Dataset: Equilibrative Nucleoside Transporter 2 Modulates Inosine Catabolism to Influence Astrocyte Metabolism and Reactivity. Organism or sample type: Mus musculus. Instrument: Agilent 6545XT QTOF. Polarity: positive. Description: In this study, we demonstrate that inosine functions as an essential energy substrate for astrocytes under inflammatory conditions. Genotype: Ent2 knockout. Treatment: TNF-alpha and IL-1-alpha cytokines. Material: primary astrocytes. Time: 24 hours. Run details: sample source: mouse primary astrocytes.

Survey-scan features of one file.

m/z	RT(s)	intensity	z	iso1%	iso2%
151.113	128	3.1e2	-	-	-
57.070	128	3.0e2	-	-	-
226.107	128	2.8e2	-	-	-
346.999	128	2.8e2	-	-	-
123.055	129	6.0e2	-	-	-
111.044	129	5.3e2	-	-	-
198.123	129	3.9e2	-	-	-
165.054	129	3.3e2	-	-	-
376.257	129	2.4e2	-	-	-
615.402	129	1.4e3	1	36	-
203.222	129	1.1e3	-	-	-
109.064	129	5.8e2	-	-	-
188.951	129	4.5e2	-	-	-
125.096	129	3.8e2	-	-	-
402.233	129	3.1e2	-	-	-
185.118	129	3.0e2	-	-	-
137.097	130	5.7e2	-	-	-
57.044	130	3.4e2	-	-	-
170.044	130	1.4e3	-	-	-
73.011	130	1.3e3	-	-	-
90.037	130	6.1e2	-	-	-
57.034	130	5.8e2	-	-	-
158.027	130	3.4e2	-	-	-
183.076	131	1.3e3	-	-	-
80.050	131	5.9e2	-	-	-
171.059	131	4.9e2	-	-	-
98.006	131	4.8e2	-	-	-
123.117	131	4.4e2	-	-	-
116.071	131	3.7e2	-	-	-
128.035	131	3.6e2	-	-	-
112.095	131	2.9e2	-	-	-
102.055	131	1.4e3	-	-	-
81.070	131	9.0e2	-	-	-
144.011	131	6.9e2	-	-	-
179.079	131	6.0e2	-	-	-
239.046	131	5.1e2	-	-	-
199.090	131	4.7e2	-	-	-
114.893	131	3.8e2	-	-	-
74.060	131	3.6e2	-	-	-
86.006	131	3.4e2	-	-	-
86.990	132	1.5e3	-	-	-
239.186	132	8.3e2	-	-	-
157.043	132	8.1e2	-	-	-
243.040	132	6.6e2	-	-	-
139.032	132	4.9e2	-	-	-
96.045	132	3.5e2	-	-	-
173.091	132	3.1e2	-	-	-
70.065	132	1.4e3	-	-	-
85.028	132	1.1e3	-	-	-
89.042	132	6.9e2	-	-	-
247.074	133	9.6e2	-	-	-
156.048	133	8.1e2	-	-	-
190.015	133	6.3e2	-	-	-
210.050	133	5.7e2	-	-	-
149.059	133	4.6e2	-	-	-
231.025	133	4.3e2	-	-	-
154.033	133	3.7e2	-	-	-
157.086	133	3.0e2	-	-	-
79.054	133	1.4e3	-	-	-
121.101	133	6.4e2	-	-	-
105.070	133	4.7e2	-	-	-
156.139	133	3.3e2	-	-	-
169.062	133	3.0e2	-	-	-
227.026	133	3.0e2	-	-	-
131.049	134	1.3e3	-	-	-
297.154	134	6.2e2	-	-	-
173.081	134	4.3e2	-	-	-
125.095	134	3.5e2	-	-	-
167.068	134	3.5e2	-	-	-
168.065	134	1.4e3	-	-	-
91.054	134	1.0e3	-	-	-
159.028	134	7.0e2	-	-	-
235.020	134	5.1e2	-	-	-
303.010	134	5.1e2	-	-	-
372.007	134	4.1e2	-	-	-
181.123	134	4.1e2	-	-	-
119.086	134	3.9e2	-	-	-
95.060	135	1.3e3	-	-	-
118.065	135	7.1e2	-	-	-
117.057	135	5.4e2	-	-	-
276.175	135	4.3e2	-	-	-
170.060	135	4.0e2	-	-	-
121.064	135	3.8e2	-	-	-
166.060	135	3.5e2	-	-	-
249.061	135	3.2e2	-	-	-
109.051	135	3.2e2	-	-	-
146.060	135	1.3e3	-	-	-
205.096	135	1.1e3	-	-	-
253.075	135	8.8e2	-	-	-
240.043	135	8.5e2	-	-	-
233.156	135	6.4e2	-	-	-
156.077	135	5.9e2	-	-	-
227.095	135	5.7e2	-	-	-
196.053	135	5.4e2	-	-	-
122.096	135	4.9e2	-	-	-
199.107	135	4.5e2	-	-	-
142.065	135	4.1e2	-	-	-
127.112	135	3.4e2	-	-	-
93.070	136	1.2e3	-	-	-
392.195	136	4.7e2	-	-	-
303.144	136	4.5e2	-	-	-
140.126	136	3.5e2	-	-	-
179.106	136	3.3e2	-	-	-
225.080	136	3.1e2	-	-	-
393.286	136	3.1e2	-	-	-
337.141	136	2.7e2	-	-	-
111.080	136	7.8e2	-	-	-
130.065	136	7.3e2	-	-	-
144.080	136	6.3e2	-	-	-
124.086	136	4.9e2	-	-	-
195.138	136	3.6e2	-	-	-
211.133	136	3.5e2	-	-	-
269.087	136	3.1e2	-	-	-
326.091	137	8.4e2	-	-	-
421.328	137	4.1e2	-	-	-
112.088	137	4.0e2	-	-	-
157.086	137	3.9e2	-	-	-
139.075	137	7.1e2	-	-	-
82.998	137	5.8e2	-	-	-
136.075	137	4.5e2	-	-	-
139.050	138	6.9e2	-	-	-
128.070	138	5.2e2	-	-	-
288.288	138	2.8e2	-	-	-
430.279	138	4.5e2	-	-	-
155.107	138	4.0e2	-	-	-
108.044	138	3.7e2	-	-	-
94.065	138	3.4e2	-	-	-
81.913	138	2.8e2	-	-	-
115.076	139	8.3e2	-	-	-
253.128	139	7.4e2	-	-	-
116.071	139	5.0e2	-	-	-
447.343	139	3.3e2	-	-	-
109.039	139	3.2e2	-	-	-
131.070	139	3.5e2	-	-	-
355.117	140	1.3e3	-	-	-
242.126	140	1.2e3	-	-	-
215.138	140	1.1e3	-	-	-
182.080	140	6.1e2	-	-	-
391.284	140	4.5e2	-	-	-
196.169	140	3.5e2	-	-	-
165.091	140	2.8e2	-	-	-
257.068	140	2.7e2	-	-	-
219.042	140	5.0e2	-	-	-
144.012	140	3.3e2	-	-	-
140.016	140	3.3e2	-	-	-
100.040	141	1.4e3	-	-	-
104.071	141	1.2e3	-	-	-
395.089	141	1.1e3	-	-	-
306.049	141	1.1e3	-	-	-
250.080	141	1.0e3	-	-	-
113.059	141	8.7e2	-	-	-
101.070	141	8.2e2	-	-	-
322.022	141	6.8e2	-	-	-
102.001	141	6.3e2	-	-	-
267.040	141	4.6e2	-	-	-
59.049	141	3.0e2	-	-	-
545.143	141	2.9e2	-	-	-
206.090	141	2.6e2	-	-	-
213.032	141	1.2e3	-	-	-
386.083	141	1.1e3	-	-	-
98.006	141	1.0e3	-	-	-
228.098	141	1.0e3	-	-	-
168.011	141	1.0e3	-	-	-
222.084	141	7.8e2	-	-	-
247.056	141	6.1e2	-	-	-
162.021	141	5.7e2	-	-	-
173.037	141	5.5e2	-	-	-
188.037	141	4.4e2	-	-	-
359.128	141	4.3e2	-	-	-
180.102	141	4.0e2	-	-	-
126.055	141	3.8e2	-	-	-
125.096	141	3.4e2	-	-	-
161.037	141	3.4e2	-	-	-
243.129	141	2.9e2	-	-	-
128.016	142	1.5e3	-	-	-
82.065	142	1.0e3	-	-	-
266.074	142	7.6e2	-	-	-
183.102	142	5.7e2	-	-	-
156.048	142	5.0e2	-	-	-
124.025	142	4.8e2	-	-	-
158.050	142	4.8e2	-	-	-
112.076	142	4.4e2	-	-	-
140.126	142	3.7e2	-	-	-
325.167	142	2.7e2	-	-	-
255.041	142	2.7e2	-	-	-
170.128	142	5.2e2	-	-	-
173.074	142	5.0e2	-	-	-
141.091	142	5.0e2	-	-	-
233.058	142	4.9e2	-	-	-
216.080	142	4.4e2	-	-	-
324.006	142	4.0e2	-	-	-
296.243	142	3.5e2	-	-	-
89.042	142	3.4e2	-	-	-
356.135	142	3.4e2	-	-	-
158.027	142	2.9e2	-	-	-
198.196	143	9.6e2	-	-	-
159.059	143	8.3e2	-	-	-
176.065	143	4.7e2	-	-	-
118.122	143	4.6e2	-	-	-
129.102	143	4.3e2	-	-	-
